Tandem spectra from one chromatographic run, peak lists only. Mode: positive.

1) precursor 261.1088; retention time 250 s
117.8702[4] 175.0977[8] 205.0838[22] 217.0830[32] 218.9285[28] 225.1176[32]
259.1101[17] 261.1124[100]

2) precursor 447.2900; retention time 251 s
116.0557[69] 135.0751[83] 154.0563[71] 166.0499[83] 245.1335[73] 261.1163[50]
273.0003[77] 291.1864[87] 332.7032[25] 337.9091[75] 378.2157[100] 379.1491[94]
379.2150[77] 387.2098[63] 389.2058[50] 390.2628[77] 405.2226[56] 406.6943[87]
414.9479[25] 429.2593[100] 433.2519[100] 439.1379[58] 443.4863[46] 444.0271[50]
445.0594[33] 445.2736[56]

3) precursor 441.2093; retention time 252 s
128.9492[15] 148.0802[10] 149.0263[14] 194.1100[10] 227.1228[12] 228.1227[16]
241.1084[13] 250.1573[7] 252.0559[6] 253.0997[10] 253.2169[17] 253.2391[6]
263.1657[12] 266.2062[8] 270.1860[10] 293.1390[9] 308.1218[13] 313.3423[2]
336.2302[14] 354.3019[11] 372.2475[9] 399.1674[11] 403.2257[13] 404.2535[8]
406.1846[9] 438.2476[12] 439.2337[11] 441.2104[100]

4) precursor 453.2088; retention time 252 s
98.9572[11] 140.0660[64] 148.9389[30] 165.9037[42] 165.9729[40] 172.0689[85]
191.1103[74] 197.9920[85] 223.1004[92] 228.0235[68] 234.1837[62] 237.0493[94]
242.9725[60] 261.1066[64] 266.1705[75] 279.1545[85] 295.0812[55] 303.0317[9]
309.1882[98] 313.2049[45] 319.1468[57] 337.2930[91] 343.1964[100] 353.1528[72]
353.8825[23] 402.2272[51] 450.2557[51] 450.3824[26] 450.7119[89] 451.2391[70]
451.4644[47]

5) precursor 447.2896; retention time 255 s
140.0660[43] 169.1262[53] 187.0680[26] 187.1088[41] 231.1599[31] 234.0802[46]
258.1690[41] 302.1697[40] 314.9933[18] 317.1765[29] 321.1732[27] 332.9428[38]
333.1898[20] 337.9231[62] 363.1264[24] 365.0443[31] 373.1889[28] 376.6650[40]
376.8969[6] 387.1745[35] 389.2057[41] 393.2053[28] 407.2082[42] 413.2225[31]
431.2160[31] 445.2189[35] 445.2609[27] 447.2913[100]

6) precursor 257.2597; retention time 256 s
135.1144[38] 147.0116[35] 169.1236[32] 169.8802[25] 171.1563[46] 178.9878[39]
181.1779[36] 191.1762[31] 198.9200[38] 202.0339[9] 209.1050[14] 212.1967[27]
214.0176[35] 237.2178[32] 255.0762[41] 255.1270[32] 255.1665[44] 257.2571[100]

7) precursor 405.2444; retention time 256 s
110.0670[55] 123.0757[61] 125.0955[55] 135.0797[48] 136.0623[62] 143.1067[39]
175.0659[40] 189.1124[39] 189.1507[41] 217.1401[47] 245.1302[32] 273.1613[15]
278.8851[39] 293.1559[35] 299.1774[51] 313.1836[35] 333.1969[39] 337.2198[40]
353.7663[52] 367.2453[41] 369.2267[48] 370.2395[48] 371.2304[40] 385.2499[38]
386.2740[27] 387.2390[100] 388.2423[51] 403.2415[35]

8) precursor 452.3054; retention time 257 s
98.0682[22] 110.0711[28] 135.0496[29] 137.1230[17] 169.9944[25] 206.0968[28]
245.1334[34] 264.9250[14] 285.0478[17] 288.1139[11] 289.0876[34] 291.2235[21]
293.8652[6] 294.2194[33] 327.2509[20] 337.9245[100] 338.9251[10] 339.9148[19]
340.9030[24] 341.9217[26] 375.3989[31] 375.8734[31] 394.2556[29] 413.2628[18]
414.2668[21] 427.9157[18] 432.2786[20] 432.9990[33] 433.2433[20] 437.6832[39]
449.0485[7] 449.2720[17] 450.1457[28] 450.2133[29] 450.2970[33]

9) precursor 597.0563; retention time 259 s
127.1003[38] 137.0602[25] 179.9344[41] 197.9921[34] 210.1166[40] 217.0947[39]
263.1174[33] 273.0037[44] 279.0515[31] 289.2131[29] 297.0882[27] 307.1340[23]
372.2284[23] 389.1313[23] 395.2089[31] 397.2889[22] 420.2434[28] 468.2328[27]
481.1811[22] 481.2771[32] 486.8998[48] 512.2771[48] 514.2024[22] 529.3046[43]
544.3420[23] 554.1325[32] 561.2344[38] 561.2722[22] 564.9986[36] 588.2970[32]
593.5905[46] 594.2691[22] 594.3273[44] 595.3199[27] 595.3330[33] 597.0518[100]

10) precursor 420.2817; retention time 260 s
107.0828[32] 120.0810[100] 126.0300[36] 128.0197[34] 217.9225[29] 233.1646[38]
234.1747[30] 239.9109[26] 255.0636[25] 259.1518[42] 261.1560[39] 262.1562[27]
279.2344[24] 307.1982[31] 337.9149[17] 354.8980[39] 357.2002[23] 382.8436[25]
399.8717[42] 400.2379[33] 418.3402[43] 418.3728[15] 420.2879[30]

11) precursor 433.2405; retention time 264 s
88.9557[13] 97.1009[10] 105.0677[10] 107.0868[7] 109.0982[10] 111.0778[12]
125.0926[20] 153.0967[12] 171.1017[17] 184.9858[11] 190.1073[9] 206.1254[11]
219.0992[11] 225.9574[12] 226.0831[10] 227.1261[34] 228.1375[10] 243.1586[7]
245.1395[100] 246.1433[24] 270.2318[8] 277.0998[8] 293.2616[9] 306.0500[9]
313.1414[11] 314.9261[8] 329.0898[7] 397.2241[45] 398.2199[16] 398.2811[7]
412.2802[10] 414.1413[10] 415.2314[66] 416.2351[10] 417.2497[8] 433.2437[8]

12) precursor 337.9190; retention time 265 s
119.0833[19] 119.1333[10] 125.1489[3] 128.9898[24] 135.0565[19] 147.1130[22]
149.0821[15] 191.1404[11] 235.1684[13] 239.1129[18] 240.9909[9] 247.0754[19]
255.2287[7] 270.3298[14] 281.1832[20] 286.9596[20] 316.2796[3] 318.8267[17]
319.1893[15] 321.2979[15] 336.2519[19] 337.9197[100]

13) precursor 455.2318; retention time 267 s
160.1353[18] 166.0908[21] 176.9407[11] 206.0396[15] 227.1227[13] 229.9178[10]
257.7629[8] 268.0734[11] 282.1787[10] 295.6831[6] 299.8939[8] 317.0913[11]
329.1367[13] 329.1945[13] 355.2015[14] 356.4254[15] 367.1080[12] 369.2008[22]
372.1667[8] 390.3254[14] 393.2288[8] 394.0502[5] 413.2723[16] 415.1747[12]
427.1585[14] 429.8860[10] 432.4773[8] 435.2549[7] 437.2087[5] 441.2614[18]
451.4938[6] 452.2812[15] 453.1913[15] 453.2325[16] 453.2845[18] 455.2276[100]

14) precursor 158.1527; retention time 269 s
101.9474[31] 158.1544[100]

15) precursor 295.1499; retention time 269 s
78.0560[39] 128.0692[50] 151.0326[41] 211.1274[39] 226.9518[32] 235.1306[83]
238.2244[44] 239.2293[43] 252.1096[54] 253.1884[53] 255.0699[28] 257.2415[43]
279.2010[30] 280.1696[18] 293.1317[46] 293.1944[97] 293.2514[62] 295.1505[100]

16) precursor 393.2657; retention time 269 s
95.0874[87] 147.1685[58] 149.0214[72] 170.1764[73] 195.1012[68] 198.0956[62]
215.9875[90] 241.0961[58] 251.1120[50] 311.0809[58] 311.2143[82] 313.1731[88]
313.2013[67] 326.9558[75] 348.1846[78] 349.1806[67] 357.2413[52] 371.2036[60]
377.1905[78] 381.7227[100] 391.1441[50] 391.1850[97] 391.2501[45]

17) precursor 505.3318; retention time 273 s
113.1050[15] 223.1510[18] 227.8763[19] 233.1584[10] 251.8190[22] 274.1327[7]
274.1722[2] 299.1947[10] 303.1565[12] 305.1662[10] 338.2624[8] 338.3287[12]
343.2074[10] 346.8674[10] 375.1369[13] 400.1143[8] 400.8472[8] 407.2041[13]
421.7992[9] 430.2494[6] 437.1880[10] 441.1295[4] 441.1922[14] 445.2230[12]
471.3170[10] 472.4195[13] 473.2678[6] 502.2448[7] 503.2614[7] 503.2980[9]
505.3326[100]

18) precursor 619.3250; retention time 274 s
153.1066[24] 177.0546[17] 199.1081[13] 203.0509[12] 250.1775[17] 255.2415[16]
261.1677[21] 267.1975[19] 277.0932[19] 279.1644[16] 286.1343[15] 301.1360[23]
304.1275[14] 334.8921[11] 344.8538[17] 346.2783[21] 359.1134[16] 360.2194[21]
365.1012[14] 391.2304[14] 394.2202[17] 419.2198[16] 425.1003[17] 457.2802[100]
458.2796[16] 489.6835[17] 553.8418[17] 563.6603[15] 576.7870[28] 582.2443[24]
601.0565[16] 601.3297[16] 613.4699[12] 617.3062[20] 617.3952[13] 619.3249[100]

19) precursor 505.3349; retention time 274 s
121.0987[12] 165.0485[7] 199.1671[11] 239.1746[9] 250.1730[27] 255.1271[6]
257.2136[10] 283.1659[12] 293.1935[10] 298.9744[11] 304.0894[11] 339.2221[12]
358.1335[17] 367.0776[3] 373.9312[20] 392.1995[12] 409.2710[11] 443.8466[4]
450.2768[12] 469.0556[8] 471.2435[5] 487.3081[11] 489.2740[14] 495.3439[1]
497.5146[4] 502.7133[3] 503.2310[11] 503.2930[21] 505.3347[100]

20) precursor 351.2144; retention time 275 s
97.1009[13] 202.2264[15] 207.1038[11] 209.0705[16] 237.1413[10] 241.0312[13]
261.1001[14] 263.1624[9] 265.1519[3] 268.2201[11] 276.1465[7] 276.7554[14]
279.1811[9] 293.2071[8] 314.0648[1] 321.6548[16] 331.1909[14] 333.2696[10]
349.1657[14] 349.2029[14] 351.2164[100]

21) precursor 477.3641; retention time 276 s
107.0436[16] 107.0848[20] 141.1706[15] 149.1308[13] 155.0683[4] 173.8463[10]
188.1503[25] 188.9292[12] 228.1318[16] 250.1807[100] 251.1819[43] 253.8730[15]
280.0931[16] 287.1487[17] 342.1869[12] 359.2531[11] 396.3096[17] 402.1953[12]
404.0855[18] 409.2470[10] 412.2441[14] 449.1584[19] 455.3125[9] 459.3134[8]
470.0347[17] 475.2277[12] 475.2744[28]

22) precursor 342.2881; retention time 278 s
104.0928[11] 109.0753[16] 127.1003[19] 150.9226[15] 156.0712[17] 159.0742[14]
164.1114[18] 169.1599[19] 170.0204[14] 171.1043[18] 175.0792[18] 210.0963[21]
219.1552[15] 229.0977[16] 238.2183[18] 240.2376[19] 241.2321[15] 252.9066[16]
272.1656[17] 273.0989[11] 279.2110[18] 287.1520[19] 295.9913[16] 298.9090[9]
302.0036[21] 305.2358[12] 306.2172[19] 307.2420[12] 321.2160[14] 327.2291[18]
328.2343[16] 332.2064[14] 332.8955[6] 339.9265[12] 340.2567[17] 342.2878[100]

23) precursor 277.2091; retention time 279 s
109.8437[78] 119.0877[94] 169.1676[45] 187.1088[100] 193.1628[94] 211.9786[90]
216.8513[20] 230.9240[98] 275.1057[88] 275.1288[69] 275.2708[92] 277.2092[59]

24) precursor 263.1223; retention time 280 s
131.0460[7] 157.0998[40] 227.2218[48] 243.1773[26] 244.2150[47] 263.1253[100]

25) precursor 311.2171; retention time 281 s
127.1115[55] 139.0737[65] 146.0191[48] 155.1798[55] 169.0693[6] 213.1654[54]
246.8410[18] 247.2351[39] 271.2634[62] 275.1552[21] 282.7742[31] 286.1781[41]
293.2160[100] 294.2196[55] 295.1256[41] 295.2265[41] 296.2276[60] 308.3139[31]
308.8943[70] 309.0623[16] 309.1362[60] 309.2061[64] 309.3212[30] 309.3667[22]

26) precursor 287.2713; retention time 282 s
190.0854[78] 213.1771[66] 220.9297[56] 226.1700[88] 241.9127[14] 249.1981[76]
261.2289[70] 268.7681[26] 270.2515[88] 271.0766[64] 271.2544[74] 285.1757[56]
285.2761[100]

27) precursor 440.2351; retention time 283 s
227.1408[69] 237.9327[80] 269.8034[51] 273.1385[64] 275.0958[54] 278.2238[63]
297.1705[54] 323.2131[53] 336.2886[53] 351.1845[31] 373.2428[56] 375.1293[63]
399.1476[49] 422.0610[49] 436.3438[10] 437.2815[100] 438.2454[56] 440.2286[66]

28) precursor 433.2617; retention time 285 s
112.1208[11] 141.9639[7] 186.9374[4] 198.9314[9] 218.1782[7] 222.9192[10]
232.1263[10] 240.2263[16] 243.0067[7] 245.2302[6] 249.1039[9] 259.1133[10]
261.2772[9] 277.1729[11] 289.3113[10] 293.0914[8] 294.1931[12] 333.2444[10]
345.4013[5] 364.3868[3] 364.8771[5] 365.2269[7] 365.2778[100] 366.2828[34]
366.3346[9] 367.2800[23] 367.3715[3] 368.1998[3] 389.1941[8] 397.2572[7]
406.2610[8] 412.7050[10] 413.2712[7] 414.3684[10] 431.4559[8]

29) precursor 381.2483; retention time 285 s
173.0481[3] 240.2286[27] 253.2645[23] 272.2150[13] 278.9219[23] 299.7253[15]
301.1811[20] 315.0640[15] 323.1524[19] 323.1917[17] 323.2490[18] 349.2254[16]
361.2743[10] 364.3412[18] 379.2093[28] 381.2495[100]

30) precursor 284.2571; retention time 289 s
105.0657[36] 156.0787[33] 156.8405[29] 237.2487[48] 240.9170[31] 244.9466[45]
245.0777[29] 247.2509[84] 248.2283[28] 249.2202[30] 249.2516[27] 253.2234[36]
260.1749[21] 263.0754[36] 265.1099[32] 266.2490[100] 267.2433[42] 268.1681[9]
270.2254[16] 282.2792[29]

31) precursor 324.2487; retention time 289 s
119.0856[7] 135.0520[10] 152.0741[6] 171.9776[6] 174.1036[8] 205.8342[8]
243.0502[12] 253.1854[5] 282.8881[12] 283.0823[6] 290.1820[8] 301.8861[11]
304.1902[10] 318.0670[13] 322.2693[6] 324.2485[100]

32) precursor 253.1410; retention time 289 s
91.0516[100] 107.0807[63] 111.1220[39] 130.9413[44] 177.1500[65] 208.9153[78]
219.2178[91] 223.1986[48] 234.1046[91] 235.2144[76] 237.2242[31] 251.0806[74]
251.1752[59] 253.1418[83]

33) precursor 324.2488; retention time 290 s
135.0518[13] 136.8203[6] 151.1183[6] 163.1491[2] 177.0255[10] 205.1123[5]
225.7811[5] 245.0712[6] 253.2614[4] 262.9818[5] 263.1303[6] 265.1714[5]
267.2725[6] 270.1272[7] 274.1097[6] 283.0923[11] 285.2598[6] 288.1141[6]
291.7776[6] 293.0539[5] 293.7119[6] 299.8872[7] 307.1793[4] 317.9001[6]
320.1539[3] 321.2125[3] 322.1335[4] 324.2527[100]

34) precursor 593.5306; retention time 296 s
104.0522[16] 107.1014[22] 123.0759[24] 145.1019[20] 169.8000[15] 193.0773[29]
212.1121[15] 227.0390[22] 230.0298[15] 230.9544[25] 245.1493[24] 262.2177[26]
273.0860[25] 321.2020[15] 322.7484[21] 323.2645[100] 324.2985[21] 325.2202[17]
325.2777[20] 349.6832[16] 427.2537[19] 436.2526[14] 452.2602[20] 467.2603[17]
483.8000[29] 507.1727[20] 526.1364[16] 545.2296[18] 551.0075[19] 553.4490[20]
575.2352[17] 575.3068[22] 580.3350[18] 591.2408[15] 591.3065[16] 591.3401[18]

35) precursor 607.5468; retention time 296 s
113.0966[28] 120.0781[19] 135.0035[14] 142.0304[29] 207.1441[22] 240.2269[27]
241.2322[22] 262.2175[31] 264.2131[19] 285.1423[19] 288.1953[20] 295.2456[14]
301.2918[24] 302.1007[15] 303.2919[14] 304.2840[20] 307.3365[12] 323.2672[100]
323.7109[17] 324.2704[68] 325.2705[11] 336.9352[22] 343.1598[17] 345.2276[15]
405.2148[17] 406.2491[18] 436.2567[11] 439.2466[13] 471.3434[15] 481.1726[16]
481.2774[17] 574.3715[17] 588.3166[16] 605.2656[13] 605.3398[19] 605.6232[28]

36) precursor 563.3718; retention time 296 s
125.0600[22] 161.8578[21] 180.1081[12] 242.2411[25] 262.2208[16] 265.0387[29]
288.9154[18] 296.1936[25] 299.1846[22] 303.1602[17] 323.2650[24] 323.3028[30]
333.2173[25] 359.2232[10] 372.0251[28] 373.1711[23] 379.2113[12] 396.2346[19]
416.9412[17] 429.2843[21] 445.2402[16] 451.1942[17] 471.6502[15] 502.2721[14]
505.3098[16] 515.9372[17] 518.0687[8] 533.1857[14] 543.3351[17] 545.6246[24]
549.3502[22] 560.2733[16] 560.3156[24] 560.8953[11] 561.3395[13] 563.3748[100]

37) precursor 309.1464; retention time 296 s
93.0548[28] 108.8780[34] 118.8816[18] 153.0846[45] 157.0775[39] 187.0681[33]
209.0793[7] 221.0600[35] 245.1960[39] 263.1950[37] 264.2293[37] 271.1555[29]
272.1691[44] 307.1201[37] 307.1830[29] 307.2714[81] 307.3016[11] 309.1430[100]

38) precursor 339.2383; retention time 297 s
185.1729[40] 205.9913[40] 219.1319[47] 225.1805[28] 287.0983[46] 287.1826[42]
293.2040[24] 297.1123[30] 319.2324[30] 323.2205[57] 337.1033[38] 337.2129[44]
337.2403[100]

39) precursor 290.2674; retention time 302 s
75.0797[7] 106.0871[10] 120.0779[4] 126.1193[4] 126.9476[5] 127.1428[5]
138.1363[5] 144.8596[4] 146.0839[6] 154.0166[6] 156.0412[4] 165.9907[5]
177.1736[5] 211.2083[5] 216.1103[5] 224.2284[5] 232.1351[4] 236.2378[5]
237.2300[6] 238.2304[4] 242.2500[12] 246.9440[6] 251.1623[5] 252.1631[6]
254.2518[12] 254.2979[5] 256.1962[5] 264.9767[5] 272.2575[19] 273.1974[5]
273.2665[6] 277.0334[6] 288.2320[6] 288.2909[100] 290.2682[82]

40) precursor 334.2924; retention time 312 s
106.0409[4] 107.0805[6] 167.9916[8] 189.7888[1] 221.0033[6] 221.1127[6]
231.0627[9] 235.1437[5] 236.0235[9] 239.8211[10] 273.1709[11] 277.2117[8]
281.2263[8] 289.1483[9] 291.1281[7] 291.1926[4] 298.2861[6] 299.1633[7]
299.2872[7] 307.7406[6] 316.0604[7] 316.2374[7] 316.2831[14] 317.2905[14]
319.2245[7] 324.8391[7] 328.3424[4] 330.0686[9] 332.2852[8] 334.2931[100]

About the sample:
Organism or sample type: Homo sapiens
MS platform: maXis
Preparation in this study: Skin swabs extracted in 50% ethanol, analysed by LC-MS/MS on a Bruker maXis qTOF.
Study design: Skin swab samples were collected from 17 facial spots of one volunteer every day for 10 days to map the skin surface chemistry over time. Beauty products used by the subject were also analysed to relate skin molecules to product exposure.
Run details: time: day 9; material: facial skin swab
Title: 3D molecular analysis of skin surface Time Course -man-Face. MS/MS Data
